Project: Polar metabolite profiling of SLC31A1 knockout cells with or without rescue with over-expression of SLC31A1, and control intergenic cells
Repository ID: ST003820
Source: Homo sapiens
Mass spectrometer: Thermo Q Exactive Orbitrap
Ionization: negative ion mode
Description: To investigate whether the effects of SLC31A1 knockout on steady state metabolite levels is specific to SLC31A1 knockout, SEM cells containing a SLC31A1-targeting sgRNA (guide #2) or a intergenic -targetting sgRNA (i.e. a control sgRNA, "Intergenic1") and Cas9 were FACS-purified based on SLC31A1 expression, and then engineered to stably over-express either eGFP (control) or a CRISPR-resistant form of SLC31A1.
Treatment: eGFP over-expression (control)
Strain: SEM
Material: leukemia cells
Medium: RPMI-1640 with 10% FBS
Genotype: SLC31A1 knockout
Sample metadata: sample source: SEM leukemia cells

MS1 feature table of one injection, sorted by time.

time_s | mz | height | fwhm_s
715 | 280.961 | 8.6e5 | 8
715 | 323.043 | 8.1e5 | 10
715 | 245.994 | 7.3e5 | 8
715 | 358.939 | 5.1e5 | 8
715 | 158.010 | 4.7e5 | 16
715 | 161.026 | 4.7e5 | 16
715 | 305.570 | 4.2e5 | 11
715 | 427.054 | 3.8e5 | 8
717 | 246.990 | 3.0e6 | 9
717 | 588.076 | 9.0e5 | 11
717 | 241.916 | 6.4e5 | 10
718 | 614.149 | 8.9e5 | 11
718 | 617.153 | 7.6e5 | 11
718 | 349.022 | 5.5e5 | 10
718 | 613.143 | 5.2e5 | 12
718 | 304.996 | 1.8e6 | 8
718 | 205.016 | 1.6e6 | 16
718 | 257.982 | 1.5e6 | 3
718 | 305.069 | 1.5e6 | 13
718 | 263.022 | 1.3e6 | 11
718 | 232.015 | 1.1e6 | 10
718 | 310.971 | 1.0e6 | 10
718 | 304.000 | 6.1e5 | 6
718 | 203.001 | 5.6e5 | 11
718 | 290.997 | 5.5e5 | 10
718 | 423.023 | 5.4e5 | 3
718 | 215.001 | 5.3e5 | 8
718 | 292.960 | 5.0e5 | 7
718 | 393.013 | 4.6e5 | 12
718 | 633.128 | 4.5e5 | 11
718 | 353.054 | 4.4e5 | 10
718 | 204.020 | 3.7e5 | 18
718 | 262.025 | 3.5e5 | 4
720 | 376.895 | 2.6e6 | 8
720 | 243.895 | 1.9e6 | 14
720 | 155.916 | 1.5e6 | 14
720 | 221.939 | 1.2e6 | 10
720 | 128.968 | 1.1e6 | 11
720 | 131.999 | 9.6e5 | 11
720 | 88.985 | 9.2e5 | 6
720 | 388.949 | 8.0e5 | 8
720 | 114.984 | 6.1e5 | 13
720 | 333.927 | 6.0e5 | 11
720 | 245.011 | 3.6e5 | 11
721 | 300.914 | 1.1e6 | 9
722 | 204.980 | 3.0e6 | 10
722 | 299.916 | 1.8e6 | 8
722 | 281.961 | 9.8e5 | 10
722 | 226.932 | 9.2e5 | 7
722 | 203.983 | 7.1e5 | 10
722 | 149.954 | 3.9e5 | 10
722 | 334.023 | 3.6e5 | 10
722 | 200.953 | 3.4e5 | 10
722 | 88.966 | 3.2e5 | 11
722 | 150.952 | 3.2e5 | 8
722 | 263.950 | 3.1e5 | 9
722 | 186.969 | 3.0e5 | 8
723 | 510.957 | 1.7e6 | 3
723 | 110.970 | 1.5e6 | 13
723 | 257.982 | 1.5e6 | 3
723 | 200.965 | 1.1e6 | 14
723 | 588.935 | 8.7e5 | 11
723 | 261.006 | 5.3e5 | 11
723 | 503.056 | 5.3e5 | 5
723 | 332.007 | 5.1e5 | 8
723 | 393.013 | 4.9e5 | 4
723 | 423.023 | 4.7e5 | 4
723 | 509.961 | 4.6e5 | 3
723 | 261.073 | 4.3e5 | 13
723 | 202.941 | 3.6e5 | 11
723 | 175.036 | 3.6e5 | 5
723 | 173.926 | 3.1e5 | 14
725 | 209.976 | 2.7e6 | 14
725 | 100.934 | 2.6e6 | 18
725 | 594.927 | 1.7e6 | 11
725 | 290.947 | 1.2e6 | 14
725 | 264.947 | 1.2e6 | 9
725 | 192.962 | 9.7e5 | 13
725 | 138.988 | 9.4e5 | 18
725 | 88.985 | 7.7e5 | 6
725 | 115.921 | 7.4e5 | 19
725 | 99.926 | 6.5e5 | 19
725 | 211.972 | 5.5e5 | 13
725 | 197.997 | 4.4e5 | 21
725 | 212.969 | 3.9e5 | 14
725 | 191.965 | 3.4e5 | 11
725 | 137.991 | 3.1e5 | 21
725 | 380.975 | 3.0e5 | 12
726 | 251.962 | 2.5e6 | 13
726 | 289.949 | 2.0e6 | 12
726 | 616.907 | 3.5e5 | 11
726 | 366.927 | 2.7e6 | 10
726 | 269.943 | 1.6e6 | 12
726 | 234.026 | 9.1e5 | 14
726 | 198.954 | 8.3e5 | 332
726 | 271.938 | 7.7e5 | 10
726 | 402.996 | 7.6e5 | 14
726 | 314.946 | 7.6e5 | 12
726 | 188.913 | 5.8e5 | 18
726 | 197.977 | 5.3e5 | 21
726 | 272.936 | 4.6e5 | 11
726 | 392.904 | 4.0e5 | 13
726 | 292.887 | 3.9e5 | 11
726 | 304.925 | 3.6e5 | 12
726 | 157.014 | 3.4e5 | 8
726 | 398.968 | 3.2e5 | 18
728 | 348.917 | 1.4e6 | 10
728 | 369.048 | 9.2e5 | 17
728 | 365.931 | 7.3e5 | 8
728 | 252.463 | 5.0e5 | 13
728 | 111.020 | 4.9e5 | 23
728 | 392.924 | 4.5e5 | 12
728 | 153.991 | 4.5e5 | 13
728 | 333.028 | 4.5e5 | 14
728 | 347.920 | 3.9e5 | 11
728 | 272.919 | 3.6e5 | 8
728 | 252.960 | 3.0e5 | 12
730 | 442.018 | 3.4e6 | 12
730 | 351.038 | 3.1e6 | 13
730 | 96.960 | 2.7e6 | 5
730 | 522.942 | 3.4e5 | 13
730 | 313.950 | 3.0e5 | 19
731 | 171.911 | 1.4e6 | 11
731 | 350.042 | 8.2e5 | 13
731 | 134.895 | 6.7e5 | 42
731 | 330.961 | 4.9e5 | 18
733 | 492.933 | 3.5e6 | 9
733 | 194.927 | 3.1e6 | 6
733 | 196.885 | 2.3e6 | 8
733 | 231.015 | 1.1e6 | 11
733 | 138.971 | 8.2e5 | 10
733 | 216.909 | 4.4e5 | 10
733 | 287.005 | 4.2e5 | 8
733 | 118.942 | 4.2e5 | 11
733 | 98.956 | 3.6e5 | 10
733 | 443.021 | 3.6e5 | 15
733 | 352.041 | 3.5e5 | 12
733 | 251.868 | 3.4e5 | 8
733 | 345.927 | 3.3e5 | 9
733 | 340.999 | 3.3e5 | 12
733 | 379.033 | 3.3e5 | 9
733 | 197.886 | 3.1e5 | 8
734 | 116.929 | 2.7e6 | 6
734 | 193.035 | 8.7e5 | 13
734 | 290.968 | 6.7e5 | 13
734 | 252.915 | 5.3e5 | 8
734 | 138.987 | 3.8e5 | 50
734 | 294.831 | 3.5e5 | 8
734 | 170.993 | 3.3e5 | 11
734 | 353.899 | 3.3e5 | 5
734 | 329.902 | 3.2e5 | 16
734 | 174.937 | 3.0e5 | 8
736 | 338.989 | 1.6e6 | 15
736 | 85.030 | 1.1e6 | 13
736 | 184.955 | 5.9e5 | 13
736 | 117.997 | 5.6e5 | 11
736 | 191.010 | 4.3e5 | 10
736 | 279.036 | 3.3e5 | 28
738 | 293.997 | 2.1e6 | 12
738 | 142.015 | 7.1e5 | 15
739 | 186.004 | 1.1e6 | 16
739 | 175.025 | 3.8e5 | 18
739 | 221.030 | 3.2e5 | 11
741 | 371.975 | 2.6e6 | 15
741 | 450.949 | 1.1e6 | 12
741 | 154.003 | 5.4e5 | 15
741 | 191.011 | 4.1e5 | 8
741 | 112.012 | 3.5e5 | 15
741 | 204.051 | 3.0e5 | 13
743 | 251.470 | 1.7e6 | 14
743 | 177.004 | 9.5e5 | 23
743 | 154.003 | 5.8e5 | 24
744 | 503.947 | 1.3e6 | 13
744 | 197.977 | 8.8e5 | 32
744 | 396.971 | 6.9e5 | 8
744 | 153.991 | 6.9e5 | 18
744 | 358.956 | 5.7e5 | 16
746 | 207.015 | 2.1e6 | 16
746 | 116.983 | 2.1e6 | 23
746 | 205.035 | 7.3e5 | 15
746 | 309.992 | 6.2e5 | 12
746 | 521.958 | 5.3e5 | 12
746 | 280.978 | 5.2e5 | 21
746 | 369.000 | 4.6e5 | 15
747 | 310.989 | 2.7e6 | 13
747 | 388.967 | 1.8e6 | 11
747 | 387.970 | 4.5e5 | 11
747 | 163.025 | 1.7e6 | 16
747 | 249.025 | 1.6e6 | 12
749 | 494.891 | 3.2e6 | 16
749 | 394.993 | 3.6e5 | 29
749 | 394.944 | 3.0e5 | 15
749 | 604.071 | 6.5e5 | 12
749 | 198.004 | 3.5e5 | 10
749 | 427.941 | 3.5e5 | 44
749 | 504.949 | 3.3e5 | 12
751 | 80.965 | 1.2e6 | 124
751 | 215.020 | 1.2e6 | 18
751 | 96.985 | 3.9e5 | 321
751 | 245.972 | 3.1e5 | 40
